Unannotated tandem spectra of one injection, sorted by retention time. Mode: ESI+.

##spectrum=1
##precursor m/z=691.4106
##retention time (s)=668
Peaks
[301.1384] 25
[413.2620] 100
[691.4060] 15
$$$$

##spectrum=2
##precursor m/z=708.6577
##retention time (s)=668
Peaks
[301.2861] 12
[313.2829] 4
[369.3493] 100
[383.3650] 67
[691.6204] 6
[691.6570] 7
[708.6660] 60
$$$$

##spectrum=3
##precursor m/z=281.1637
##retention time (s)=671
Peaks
[149.0232] 53
[150.0257] 86
[151.0285] 100
[206.0869] 7
[207.0916] 14
[281.1644] 22
$$$$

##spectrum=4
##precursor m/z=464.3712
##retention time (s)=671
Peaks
[74.0991] 100
[88.1130] 4
[223.0595] 5
[341.0146] 9
[343.0142] 9
[377.2348] 9
$$$$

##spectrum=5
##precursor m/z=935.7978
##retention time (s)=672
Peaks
[551.5020] 25
[552.5060] 35
[605.5490] 26
[606.5528] 46
[633.5798] 40
[634.5836] 76
[635.5964] 27
[636.5983] 53
[661.6111] 48
[662.6146] 100
$$$$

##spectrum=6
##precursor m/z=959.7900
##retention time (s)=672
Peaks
[603.5344] 21
[604.5365] 35
[632.5640] 17
[659.5941] 49
[660.5985] 100
[687.6281] 15
[688.6319] 32
[689.6400] 19
[690.6467] 48
[942.8555] 18
$$$$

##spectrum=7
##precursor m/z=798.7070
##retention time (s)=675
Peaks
[184.0745] 4
[243.2070] 4
[367.3398] 6
[369.3511] 100
[391.2867] 14
[657.5792] 4
[781.6969] 9
[798.7070] 58
$$$$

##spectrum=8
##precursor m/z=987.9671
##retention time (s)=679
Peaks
[575.5010] 35
[576.5043] 45
[603.5317] 35
[604.5353] 48
[687.6248] 62
[688.6275] 100
[690.6446] 31
[715.6567] 28
[716.6594] 62
[970.8846] 26
$$$$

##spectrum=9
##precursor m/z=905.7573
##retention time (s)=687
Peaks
[577.5161] 8
[578.5154] 12
[603.5312] 20
[604.5349] 46
[605.5446] 64
[606.5487] 100
[632.5663] 9
[888.8117] 6
$$$$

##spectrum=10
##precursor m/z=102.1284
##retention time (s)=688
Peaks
[58.0679] 11
[60.0473] 44
[60.0835] 32
[72.0817] 2
[74.0981] 7
[102.1282] 100
$$$$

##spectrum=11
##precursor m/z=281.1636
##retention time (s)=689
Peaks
[149.0229] 60
[150.0264] 91
[151.0278] 100
[206.0860] 8
[207.0908] 20
[281.1643] 27
$$$$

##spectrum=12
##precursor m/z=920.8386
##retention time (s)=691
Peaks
[621.5566] 100
[623.5730] 22
[647.5749] 9
[649.5869] 45
[920.8391] 100
$$$$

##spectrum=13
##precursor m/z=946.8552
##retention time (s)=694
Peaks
[369.3497] 3
[621.5531] 7
[623.5715] 16
[647.5710] 70
[649.5885] 31
[675.6168] 4
[946.8573] 100
$$$$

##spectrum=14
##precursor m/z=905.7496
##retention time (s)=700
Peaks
[577.5166] 5
[578.5173] 10
[603.5321] 21
[604.5351] 55
[605.5441] 74
[606.5486] 100
[632.5668] 11
[888.8007] 5
$$$$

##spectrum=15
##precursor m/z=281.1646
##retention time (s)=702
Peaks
[121.0287] 4
[149.0228] 55
[150.0261] 86
[151.0277] 100
[206.0883] 8
[207.0909] 21
[281.1656] 21
$$$$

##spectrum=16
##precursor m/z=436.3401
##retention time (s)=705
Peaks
[129.0518] 5
[149.0229] 56
[167.0303] 6
[261.0412] 9
[279.1553] 17
[377.1250] 52
[391.2766] 40
[391.2934] 16
[419.3165] 18
[436.3368] 100
$$$$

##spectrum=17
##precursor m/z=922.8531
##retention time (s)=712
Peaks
[367.3368] 4
[621.5574] 13
[623.5726] 100
[649.5877] 60
[651.5999] 4
[922.8514] 100
$$$$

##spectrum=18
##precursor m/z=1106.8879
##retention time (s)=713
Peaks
[1021.9050] 68
[1024.9382] 3
[1048.9292] 11
[1106.8828] 100
$$$$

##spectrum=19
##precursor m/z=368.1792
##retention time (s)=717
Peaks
[88.1124] 100
[89.1152] 49
[90.1188] 6
[199.9585] 4
[216.1837] 5
$$$$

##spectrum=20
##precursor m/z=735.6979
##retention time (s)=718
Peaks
[175.1459] 1
[184.0730] 5
[185.0762] 1
[287.2720] 2
[349.3395] 1
[367.3591] 3
[369.3509] 23
[447.4156] 6
[459.4182] 1
[735.6941] 100
$$$$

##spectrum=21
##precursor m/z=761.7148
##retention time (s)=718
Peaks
[184.0723] 51
[185.0759] 7
[367.3343] 9
[369.3477] 12
[473.4343] 3
[761.7148] 100
$$$$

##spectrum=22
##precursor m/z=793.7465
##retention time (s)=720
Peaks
[59.0631] 26
[521.4688] 32
[522.4582] 48
[548.4647] 24
[550.4805] 27
[550.5054] 34
[652.5273] 100
[706.5189] 25
[735.5829] 49
[776.6819] 24
$$$$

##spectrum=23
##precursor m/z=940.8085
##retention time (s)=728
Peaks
[603.5356] 5
[617.5414] 8
[641.5527] 10
[655.5633] 2
[855.7498] 4
[855.7614] 4
[880.7961] 2
[882.7485] 12
[923.8015] 5
[940.8193] 100
$$$$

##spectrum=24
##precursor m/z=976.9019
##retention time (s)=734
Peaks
[621.5597] 9
[623.5714] 9
[649.5881] 42
[651.6053] 14
[675.6073] 10
[677.6194] 19
[703.6282] 3
[976.8941] 100
$$$$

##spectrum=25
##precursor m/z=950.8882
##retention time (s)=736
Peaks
[367.3365] 5
[369.3489] 4
[621.5549] 8
[623.5711] 17
[627.5314] 9
[649.5889] 100
[651.5257] 5
[651.6024] 64
[677.6113] 6
$$$$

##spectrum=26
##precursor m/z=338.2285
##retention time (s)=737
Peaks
[59.0627] 100
[60.0651] 15
[60.0829] 33
[149.0229] 9
[254.1777] 5
[278.9363] 7
[279.1638] 9
[280.1068] 8
$$$$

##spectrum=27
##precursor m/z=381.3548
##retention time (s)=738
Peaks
[102.1280] 100
[103.1312] 39
[381.3505] 22
$$$$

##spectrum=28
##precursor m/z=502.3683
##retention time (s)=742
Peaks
[88.1120] 23
[133.0851] 6
[291.2299] 6
[335.2535] 12
[359.1937] 17
[359.2097] 7
[485.3240] 14
[485.3470] 51
[485.3762] 8
[502.3755] 100
$$$$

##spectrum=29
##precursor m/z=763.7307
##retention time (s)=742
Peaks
[184.0719] 2
[287.2725] 2
[369.3515] 31
[395.3869] 5
[475.4458] 6
[543.5034] 2
[555.5117] 1
[569.5201] 1
[763.7296] 100
$$$$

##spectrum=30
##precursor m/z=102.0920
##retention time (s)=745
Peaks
[58.0679] 18
[60.0471] 100
[60.0834] 55
[74.0981] 11
[102.0906] 37
$$$$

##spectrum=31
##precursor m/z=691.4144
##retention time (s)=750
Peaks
[301.1412] 30
[413.2649] 100
[691.4097] 50
$$$$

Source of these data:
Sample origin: Homo sapiens
Material: cells
Time: 24 hours
Medium: delipidated serum DMEM
Dose: 200 uM
Treatment: BSA-oleic acid
Method: positive mode QTOF
Genotype: scrambled control
Strain: HuH-7_Lok
Project: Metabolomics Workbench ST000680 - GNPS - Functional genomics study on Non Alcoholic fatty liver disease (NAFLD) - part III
